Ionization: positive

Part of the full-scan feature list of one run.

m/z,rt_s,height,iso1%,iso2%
611.971,179,4.5e4,113,-
577.185,180,3.2e4,26,-
214.918,181,1.1e6,-,-
84.959,181,9.3e5,-,-
186.923,181,2.0e5,-,-
344.877,181,1.9e5,-,-
232.928,181,1.1e5,-,-
298.043,181,5.2e4,-,-
279.094,181,5.1e4,-,-
241.979,181,3.3e4,-,-
553.951,182,2.9e4,94,-
481.238,185,4.4e4,80,-
470.761,187,6.3e5,49,-
326.827,187,5.8e4,54,-
489.734,187,5.0e4,50,-
680.361,187,3.2e4,35,-
470.983,187,3.2e4,-,-
345.127,188,3.1e4,18,-
359.142,189,2.8e4,21,-
239.088,189,3.8e4,-,-
260.185,189,3.1e4,12,-
182.191,190,2.1e5,10,1
430.242,193,3.7e4,-,-
431.164,194,1.6e5,19,5
622.348,196,3.2e4,73,-
769.245,199,3.1e4,-,-
431.164,201,8.1e4,19,6
536.284,201,6.6e4,54,-
387.137,205,2.9e4,21,-
371.145,206,9.5e4,19,6
401.152,207,3.1e4,22,-
214.918,211,9.7e5,4,-
84.959,211,8.8e5,-,-
186.922,211,1.9e5,-,-
344.877,211,1.7e5,-,-
232.928,211,9.3e4,-,-
279.093,211,5.0e4,3,-
298.043,211,4.4e4,-,-
125.987,212,1.8e5,-,-
171.151,213,8.7e4,8,-
218.212,213,8.4e4,10,-
712.050,213,3.2e4,111,-
359.142,214,6.3e5,15,4
381.122,214,5.9e4,17,-
373.164,215,5.2e6,-,-
150.037,215,2.9e5,8,3
328.100,215,6.0e4,17,6
375.831,215,3.1e4,-,-
374.163,216,3.1e6,-,-
373.356,216,9.3e5,23,1
375.157,216,8.2e5,11,3
395.142,216,3.4e5,15,3
178.034,216,3.1e5,8,3
373.507,216,2.9e5,-,-
374.607,216,1.5e5,-,-
375.697,216,4.0e4,-,-
374.756,216,4.0e4,-,-
646.576,218,1.5e5,41,-
646.327,218,8.8e4,126,-
861.424,218,3.3e4,152,-
233.077,218,6.2e4,10,-
736.398,218,3.1e4,51,-
401.152,235,1.6e6,19,4
401.357,235,8.5e4,18,-
416.175,236,4.3e6,-,-
415.378,237,2.6e6,23,-
417.169,237,2.6e6,15,4
415.641,237,6.5e5,-,-
416.644,237,5.3e5,15,-
150.037,237,4.0e5,8,3
178.034,237,3.3e5,9,4
416.769,237,2.2e5,-,-
437.150,237,1.8e5,15,3
370.112,237,1.5e5,18,6
417.913,237,1.2e5,-,-
417.792,237,1.1e5,-,-
415.747,237,8.7e4,-,-
310.089,237,6.3e4,14,-
419.280,237,4.5e4,-,-
420.444,237,4.5e4,36,-
355.148,237,4.0e4,19,7
416.894,237,3.5e4,-,-
312.103,237,2.9e4,19,-
415.176,238,5.6e6,-,-
214.918,241,9.4e5,0,-
84.959,241,8.7e5,-,-
344.877,241,1.7e5,-,-
232.928,241,8.5e4,-,-
279.094,241,4.6e4,11,-
298.042,241,3.9e4,-,-
246.241,256,1.3e5,11,-
435.167,256,1.5e5,17,47
479.142,256,3.4e4,17,98
187.127,257,9.4e4,9,5
261.110,259,5.6e4,13,-
199.182,261,3.0e4,10,-
412.285,263,1.1e5,24,-
430.296,263,8.3e4,23,4
252.636,263,5.1e4,-,-
504.265,263,3.9e4,23,-
488.294,263,2.9e4,27,7
261.110,264,1.4e5,10,-
214.918,271,9.9e5,-,-
84.959,271,9.1e5,-,-
186.923,271,1.9e5,-,-
344.877,271,1.8e5,-,-
232.928,271,9.3e4,-,-
279.094,271,5.0e4,-,-
298.043,271,4.1e4,-,-
143.997,272,3.4e4,-,-
130.967,279,3.0e4,-,-
158.156,279,1.1e5,8,-
142.977,288,3.8e4,-,-
97.992,288,5.0e4,-,-
274.276,293,4.0e5,14,1
299.183,294,3.2e4,12,-
414.302,294,1.2e5,22,3
230.249,295,3.1e4,16,-
290.270,297,8.6e4,17,-
214.918,301,9.9e5,4,-
84.959,301,8.8e5,-,-
186.923,301,1.9e5,-,-
344.877,301,1.8e5,-,-
279.093,301,5.5e4,20,-
298.043,301,4.4e4,-,-
125.987,301,1.9e5,-,-
414.302,301,5.7e4,22,4
214.090,301,5.4e4,10,4
491.228,306,3.3e4,21,50
215.158,306,3.2e4,-,-
242.285,307,2.2e5,14,-
387.323,319,4.9e4,20,-
459.249,327,7.0e5,19,2
475.221,327,1.4e5,19,7
459.465,327,3.1e4,5,-
238.109,327,2.9e4,-,-
413.337,328,6.7e4,21,3
302.305,329,3.7e4,17,-
214.918,331,9.4e5,-,-
84.959,331,8.2e5,-,-
344.877,331,1.7e5,-,-
232.928,331,8.8e4,-,-
279.095,331,5.3e4,-,-
298.042,331,3.5e4,-,-
354.284,337,8.2e4,15,-
359.240,337,7.4e4,14,3
337.105,337,1.4e5,14,2
468.310,338,1.0e5,19,3
282.281,343,6.7e4,17,-
289.143,344,4.3e4,16,-
494.326,348,3.8e5,20,3
266.641,348,7.8e4,24,-
372.312,348,2.9e4,19,-
299.218,351,6.7e4,13,3
520.341,354,1.9e5,21,3
279.647,354,4.3e4,26,-
482.326,357,1.3e5,18,3
568.337,359,3.5e4,29,6
478.294,360,1.4e5,20,3
502.292,360,5.4e4,22,-
214.918,361,8.4e5,4,-
84.959,361,7.2e5,-,-
232.928,361,8.5e4,-,-
279.093,361,5.1e4,-,-
298.042,361,3.1e4,-,-
566.320,361,3.4e4,25,-
321.624,361,3.0e4,32,-
520.341,361,2.5e6,23,3
542.324,361,4.3e5,20,-
279.650,361,4.2e5,22,-
544.338,361,2.7e5,20,3
520.570,361,1.1e5,19,-
604.292,361,6.6e4,27,6
520.752,361,3.9e4,19,-
539.313,361,3.2e4,58,-
459.355,361,2.9e4,-,-
104.108,362,1.4e5,4,-
424.342,366,6.2e4,21,4
508.336,367,3.4e4,26,5
508.341,368,3.7e4,23,5
454.294,369,3.9e4,20,3
313.276,369,3.9e4,19,-
313.272,369,4.0e4,19,2
279.233,370,3.6e4,-,-
462.298,370,3.6e4,21,-
496.344,370,2.5e6,21,3
518.322,370,6.7e5,19,-
496.567,370,1.3e5,16,-
104.108,370,1.1e5,-,-
184.074,370,5.1e4,-,-
496.745,370,4.5e4,14,-
515.314,370,4.2e4,54,-
534.296,370,3.5e4,19,8
267.648,370,3.5e5,22,-
580.292,370,8.5e4,24,5
309.625,370,3.6e4,30,-
332.331,372,5.4e4,23,3
124.087,374,3.2e4,-,-
546.356,375,8.7e4,24,4
269.207,375,5.8e4,14,-
